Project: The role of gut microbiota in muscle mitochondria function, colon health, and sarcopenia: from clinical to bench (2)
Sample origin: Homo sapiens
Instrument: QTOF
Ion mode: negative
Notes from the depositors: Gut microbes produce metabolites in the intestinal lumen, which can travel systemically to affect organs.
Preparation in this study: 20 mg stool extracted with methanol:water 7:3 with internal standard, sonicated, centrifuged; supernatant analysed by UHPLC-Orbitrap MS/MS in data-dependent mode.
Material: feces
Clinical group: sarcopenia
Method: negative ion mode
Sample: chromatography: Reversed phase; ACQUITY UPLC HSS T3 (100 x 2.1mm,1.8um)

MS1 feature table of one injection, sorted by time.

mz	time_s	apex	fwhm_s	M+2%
172.881	765	2.9e2	4	-
178.951	765	1.2e3	23	-
250.847	765	4.3e2	13	-
332.837	765	3.3e2	5	-
256.852	765	2.9e2	4	-
336.857	766	5.4e2	25	-
218.886	766	5.8e2	13	-
503.701	766	5.3e2	17	-
390.773	767	4.2e2	21	-
195.877	767	3.6e2	7	-
276.918	767	3.6e2	5	-
178.963	767	6.7e2	2	-
367.788	767	6.5e2	20	-
196.924	767	5.2e2	19	-
374.805	768	5.2e2	31	-
245.863	768	4.0e2	5	-
384.760	769	4.9e2	22	-
406.743	769	3.6e2	9	-
183.877	770	4.7e2	67	-
389.769	771	6.7e2	25	-
314.875	771	5.2e2	16	-
162.893	771	3.0e2	9	-
249.842	771	5.2e2	5	-
345.808	771	3.0e2	11	-
224.826	772	1.1e3	39	-
287.831	773	6.8e2	19	-
329.841	773	6.8e2	30	-
405.827	773	4.4e2	22	-
95.952	773	3.9e2	17	-
200.945	773	3.8e2	21	-
181.937	773	2.8e2	2	-
226.824	773	3.4e2	21	-
270.829	774	1.0e3	25	-
212.901	774	3.7e2	19	-
157.863	774	4.1e2	30	-
96.809	775	2.6e2	4	-
87.926	775	3.9e2	23	-
198.906	775	2.7e2	3	-
203.857	777	4.7e2	40	-
365.807	777	2.7e2	4	-
